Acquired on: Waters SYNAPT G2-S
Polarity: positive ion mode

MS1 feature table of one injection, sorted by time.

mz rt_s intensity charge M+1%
258.279 761 3.0e2 - -
388.041 761 2.5e2 - -
836.746 761 2.3e2 - -
422.149 761 2.0e2 - -
832.670 761 2.0e2 - -
259.121 761 1.8e2 - -
189.102 761 1.7e2 - -
431.127 761 1.5e2 - -
356.195 761 1.5e2 - -
152.119 765 6.3e2 - -
467.204 765 5.8e2 - -
151.124 765 4.8e2 - -
118.065 765 3.1e2 - -
639.259 765 2.9e2 - -
175.123 765 2.8e2 - -
217.145 765 2.5e2 - -
162.128 765 1.8e2 - -
138.103 769 1.2e3 - -
162.103 769 9.5e2 - -
139.087 769 4.9e2 - -
593.222 769 4.2e2 - -
350.267 769 3.1e2 - -
181.096 769 2.6e2 - -
126.086 769 2.6e2 - -
289.068 773 6.5e2 - -
178.135 773 3.6e2 - -
283.224 773 3.3e2 - -
832.695 773 3.3e2 - -
461.142 773 2.8e2 - -
207.096 773 2.4e2 - -
845.697 776 8.5e2 - -
164.119 776 6.4e2 - -
164.145 776 3.5e2 - -
127.087 776 3.1e2 - -
317.049 776 2.4e2 - -
230.147 781 6.4e2 - -
132.080 781 5.1e2 - -
165.139 781 3.9e2 - -
215.090 781 3.9e2 - -
338.285 781 3.8e2 - -
441.298 781 2.7e2 - -
137.108 784 1.1e3 - -
421.148 784 8.1e2 - -
168.114 784 5.4e2 - -
169.133 784 3.2e2 - -
140.069 784 2.4e2 - -
352.104 784 2.4e2 - -
189.114 789 1.1e3 - -
109.077 789 9.4e2 - -
176.119 789 7.3e2 - -
136.087 789 7.1e2 - -
411.863 789 4.2e2 - -
373.220 789 2.7e2 - -
144.983 793 4.1e3 - -
105.955 793 4.0e3 - -
247.167 793 3.5e3 1 12
146.981 793 2.3e3 - -
375.214 793 2.1e3 - -
213.113 793 2.0e3 - -
290.075 793 1.1e3 - -
107.061 793 8.8e2 - -
178.123 793 8.1e2 - -
139.915 793 7.6e2 - -
395.889 793 6.8e2 - -
292.072 793 6.0e2 - -
151.100 793 5.3e2 - -
191.129 793 4.8e2 - -
249.049 793 3.8e2 - -
182.130 793 3.7e2 - -
371.163 797 4.1e3 - -
125.083 797 3.2e3 - -
387.137 797 3.2e3 1 25
148.087 797 2.4e3 - -
128.144 797 2.4e3 - -
403.110 797 1.8e3 - -
455.124 797 1.1e3 - -
110.072 797 1.1e3 - -
494.808 797 1.1e3 - -
276.871 797 9.8e2 - -
405.173 797 9.5e2 - -
468.807 797 9.1e2 - -
396.871 797 8.1e2 - -
206.886 797 8.0e2 - -
177.114 797 6.9e2 - -
700.769 797 5.1e2 - -
188.118 797 4.5e2 - -
632.781 797 4.4e2 - -
414.270 797 3.9e2 - -
380.901 797 3.7e2 - -
681.271 797 3.7e2 - -
549.194 797 3.2e2 - -
291.862 797 3.2e2 - -
401.142 797 3.1e2 - -
194.118 801 4.3e3 - -
158.965 801 4.0e3 - -
163.098 801 3.6e3 - -
216.923 801 1.3e3 - -
134.072 801 1.1e3 - -
122.965 809 2.7e3 - -
144.993 809 2.4e3 - -
109.970 809 2.3e3 - -
156.891 809 2.1e3 - -
108.962 809 2.0e3 - -
133.064 809 1.2e3 - -
130.959 809 1.0e3 - -
215.889 809 8.0e2 - -
154.967 809 7.8e2 - -
138.963 809 7.2e2 - -
113.941 809 7.2e2 - -
184.886 813 4.7e3 - -
133.929 813 3.1e3 - -
241.884 813 2.9e3 - -
258.863 813 9.4e2 - -
139.964 813 6.7e2 - -
140.995 813 5.3e2 - -
177.958 813 3.9e2 - -
229.860 813 3.9e2 - -
219.898 817 8.8e2 - -
115.979 817 6.2e2 - -
247.893 821 1.8e3 - -
145.930 821 1.4e3 - -
279.865 821 1.2e3 1 32
160.965 821 7.4e2 - -
293.854 821 3.6e2 - -
137.948 821 3.3e2 - -
191.940 826 3.2e3 - -
114.972 826 2.7e3 - -
275.889 826 1.5e3 - -
303.883 826 1.5e3 - -
135.993 826 1.2e3 - -
124.957 826 1.1e3 - -
392.814 826 9.5e2 - -
193.930 826 7.0e2 - -
186.956 826 6.5e2 - -
100.933 826 5.9e2 - -
196.410 826 5.2e2 - -
183.957 826 4.7e2 - -
260.862 826 4.5e2 - -
155.960 826 4.4e2 - -
130.978 826 3.9e2 - -
367.825 826 3.9e2 - -
409.760 826 2.9e2 - -
348.889 826 2.9e2 - -
127.457 826 1.8e2 - -
126.972 829 4.3e3 1 8
218.928 829 4.0e3 - -
130.967 829 3.4e3 1 8
117.935 829 3.2e3 - -
208.944 829 2.8e3 - -
167.918 829 2.5e3 1 14
131.951 829 1.8e3 - -
181.933 829 1.7e3 - -
234.863 829 1.0e3 - -
218.867 829 9.2e2 - -
217.860 829 8.5e2 - -
194.927 829 8.1e2 - -
172.863 829 7.9e2 - -
201.956 829 7.6e2 - -
136.463 829 7.1e2 - -
124.977 829 4.8e2 - -
425.783 829 4.6e2 - -
216.932 829 4.4e2 - -
408.790 829 4.0e2 - -
114.936 829 3.8e2 - -
187.406 829 3.6e2 - -
347.816 829 3.5e2 - -
193.948 829 3.1e2 - -
157.962 829 2.9e2 - -
233.879 829 2.8e2 - -
174.878 829 2.6e2 - -
221.913 829 2.5e2 - -
202.894 829 2.5e2 - -
210.408 829 2.4e2 - -
189.947 829 1.9e2 - -
112.956 832 3.7e3 - -
159.957 832 3.5e3 - -
158.962 832 3.5e3 - -
262.857 832 3.0e3 - -
142.967 832 2.8e3 1 9
172.977 832 1.9e3 - -
201.887 832 1.6e3 - -
307.859 832 1.5e3 - -
411.756 832 1.2e3 1 30
246.862 832 1.1e3 - -
276.884 832 1.0e3 1 32
322.888 832 7.3e2 - -
453.784 832 6.0e2 - -
142.930 832 5.4e2 - -
188.937 832 4.9e2 - -
185.927 832 3.5e2 - -
157.965 832 3.3e2 - -
212.937 832 3.0e2 - -
160.957 832 2.9e2 - -
231.892 832 2.9e2 - -
295.835 832 2.7e2 - -
206.948 832 2.4e2 - -
274.887 832 2.1e2 - -
116.928 832 1.9e2 - -
183.930 832 1.8e2 - -
489.734 832 1.7e2 - -
220.906 832 1.7e2 - -
196.912 837 1.6e3 - -
197.909 837 1.0e3 - -
191.932 837 7.6e2 - -
222.960 837 6.5e2 - -
287.099 837 5.4e2 - -
133.912 837 4.9e2 - -
192.926 837 4.7e2 - -
194.937 837 4.1e2 - -
301.887 837 2.9e2 - -
115.940 837 2.8e2 - -
248.904 837 2.4e2 - -
386.833 837 1.8e2 - -
101.940 841 1.0e3 - -
197.902 841 7.3e2 - -
192.930 841 7.1e2 - -
396.790 841 4.9e2 - -
150.914 841 4.5e2 - -
177.967 841 4.2e2 - -
335.862 841 3.2e2 - -
224.907 841 3.0e2 - -
220.925 841 2.8e2 - -
296.910 841 2.6e2 - -
219.931 845 5.3e2 - -
183.922 845 3.9e2 - -
128.951 845 2.5e2 - -
180.918 845 1.6e2 - -
270.908 849 6.3e2 - -
194.929 853 8.0e2 - -
367.829 853 4.3e2 - -
269.918 853 2.9e2 - -
207.985 853 1.9e2 - -
108.963 853 1.7e2 - -
127.040 853 1.6e2 - -
407.824 853 1.6e2 - -
173.984 857 4.3e2 - -
149.959 857 3.4e2 - -
190.954 857 2.5e2 - -
156.993 857 2.1e2 - -
311.833 857 1.1e2 - -
309.084 860 3.5e2 - -
238.936 860 3.2e2 - -
207.111 860 2.7e2 - -
234.920 860 2.3e2 - -
168.925 860 2.2e2 - -
119.088 860 1.7e2 - -
159.118 865 3.3e2 - -
235.940 865 1.1e2 - -
192.936 868 2.7e2 - -
284.903 868 1.3e2 - -
339.836 873 1.3e2 - -
257.888 873 1.1e2 - -
176.935 873 8.5e1 - -
297.907 876 1.2e2 - -
348.882 881 1.0e2 - -
325.863 888 3.4e2 - -
